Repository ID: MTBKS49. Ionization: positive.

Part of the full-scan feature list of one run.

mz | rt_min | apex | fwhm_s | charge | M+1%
469.279 | 12.26 | 3.8e1 | 18 | - | -
100.960 | 12.26 | 3.7e1 | 7 | - | -
690.235 | 12.27 | 5.7e1 | 6 | - | -
677.235 | 12.27 | 4.8e1 | 14 | - | -
660.224 | 12.28 | 4.8e1 | 13 | 1 | 68
775.468 | 12.28 | 4.5e1 | 6 | - | -
615.412 | 12.29 | 5.4e1 | 15 | - | -
691.224 | 12.30 | 7.0e1 | 4 | - | -
277.179 | 12.30 | 5.9e1 | 18 | - | -
416.189 | 12.30 | 5.1e1 | 7 | - | -
656.278 | 12.30 | 4.9e1 | 8 | - | -
703.284 | 12.32 | 6.2e1 | 4 | - | -
522.252 | 12.32 | 4.6e1 | 5 | - | -
114.957 | 12.32 | 3.5e1 | 21 | - | -
723.218 | 12.32 | 3.5e1 | 5 | - | -
276.052 | 12.33 | 6.0e1 | 6 | - | -
571.474 | 12.33 | 5.6e1 | 14 | - | -
671.278 | 12.33 | 5.0e1 | 6 | - | -
381.080 | 12.33 | 4.2e1 | 10 | - | -
641.269 | 12.33 | 3.7e1 | 4 | - | -
627.445 | 12.33 | 3.6e1 | 4 | - | -
111.520 | 12.34 | 8.8e1 | 5 | - | -
707.223 | 12.34 | 7.0e1 | 7 | - | -
186.979 | 12.34 | 6.5e1 | 21 | - | -
721.225 | 12.34 | 6.4e1 | 4 | - | -
775.450 | 12.34 | 5.5e1 | 4 | - | -
112.516 | 12.34 | 4.4e1 | 7 | - | -
409.264 | 12.34 | 3.9e1 | 5 | - | -
137.965 | 12.35 | 3.5e1 | 21 | - | -
441.202 | 12.35 | 1.0e2 | 23 | - | -
614.411 | 12.36 | 8.2e1 | 14 | - | -
279.158 | 12.36 | 8.1e1 | 12 | - | -
205.085 | 12.36 | 4.9e1 | 7 | - | -
656.286 | 12.36 | 4.0e1 | 4 | - | -
691.233 | 12.37 | 8.2e1 | 3 | 1 | 47
442.205 | 12.37 | 5.0e1 | 21 | 2 | 55
627.434 | 12.37 | 3.8e1 | 4 | - | -
383.260 | 12.37 | 3.5e1 | 5 | - | -
676.239 | 12.38 | 7.8e1 | 3 | - | -
441.206 | 12.39 | 9.6e1 | 18 | 2 | 46
640.284 | 12.39 | 6.1e1 | 11 | - | -
687.276 | 12.39 | 6.0e1 | 6 | - | -
705.272 | 12.39 | 4.9e1 | 6 | - | -
595.396 | 12.40 | 4.7e1 | 10 | - | -
219.991 | 12.40 | 4.1e1 | 7 | - | -
140.991 | 12.41 | 1.2e2 | 11 | - | -
655.272 | 12.41 | 6.4e1 | 29 | - | -
703.266 | 12.41 | 6.0e1 | 12 | - | -
441.707 | 12.41 | 4.8e1 | 16 | - | -
278.051 | 12.41 | 3.9e1 | 7 | - | -
397.379 | 12.41 | 3.7e1 | 4 | - | -
639.278 | 12.42 | 1.4e2 | 30 | - | -
656.275 | 12.42 | 5.5e1 | 7 | - | -
638.273 | 12.43 | 1.4e2 | 29 | - | -
276.050 | 12.43 | 8.6e1 | 5 | - | -
671.270 | 12.43 | 7.8e1 | 18 | 1 | 55
641.279 | 12.43 | 6.3e1 | 14 | - | -
627.446 | 12.43 | 4.3e1 | 3 | - | -
142.990 | 12.43 | 4.1e1 | 23 | - | -
527.240 | 12.44 | 4.2e1 | 8 | - | -
655.279 | 12.45 | 6.7e1 | 14 | - | -
383.253 | 12.45 | 5.1e1 | 12 | - | -
677.243 | 12.45 | 4.0e1 | 6 | - | -
141.985 | 12.45 | 3.8e1 | 13 | - | -
705.253 | 12.46 | 4.7e1 | 5 | - | -
597.415 | 12.46 | 4.1e1 | 5 | - | -
615.423 | 12.46 | 3.8e1 | 3 | - | -
383.260 | 12.46 | 3.8e1 | 5 | - | -
100.959 | 12.47 | 4.0e1 | 13 | - | -
689.244 | 12.48 | 9.7e1 | 8 | - | -
675.234 | 12.49 | 1.4e2 | 13 | - | -
674.229 | 12.49 | 1.0e2 | 10 | - | -
285.171 | 12.49 | 5.0e1 | 12 | - | -
656.283 | 12.49 | 4.4e1 | 7 | - | -
686.277 | 12.50 | 5.9e1 | 7 | - | -
133.977 | 12.50 | 4.4e1 | 13 | - | -
687.274 | 12.51 | 5.8e1 | 7 | - | -
245.880 | 12.51 | 4.8e1 | 10 | - | -
685.256 | 12.51 | 4.4e1 | 3 | - | -
721.231 | 12.52 | 7.0e1 | 7 | - | -
641.438 | 12.52 | 5.0e1 | 20 | - | -
708.246 | 12.52 | 3.6e1 | 4 | - | -
691.228 | 12.53 | 7.0e1 | 8 | - | -
219.989 | 12.53 | 5.0e1 | 11 | - | -
690.219 | 12.53 | 4.9e1 | 5 | - | -
669.261 | 12.53 | 4.7e1 | 7 | - | -
659.223 | 12.54 | 1.1e2 | 12 | - | -
722.226 | 12.55 | 3.5e1 | 6 | - | -
276.053 | 12.56 | 7.7e1 | 16 | - | -
686.291 | 12.56 | 4.9e1 | 12 | - | -
676.238 | 12.57 | 6.4e1 | 3 | - | -
599.426 | 12.57 | 3.4e1 | 5 | - | -
616.426 | 12.57 | 3.9e1 | 6 | - | -
381.081 | 12.59 | 5.1e1 | 9 | - | -
656.277 | 12.59 | 4.4e1 | 6 | - | -
427.205 | 12.59 | 3.6e1 | 3 | - | -
113.015 | 12.60 | 4.3e1 | 11 | - | -
640.288 | 12.61 | 4.6e1 | 8 | - | -
279.156 | 12.62 | 8.8e1 | 13 | 1 | 24
205.085 | 12.62 | 6.2e1 | 19 | - | -
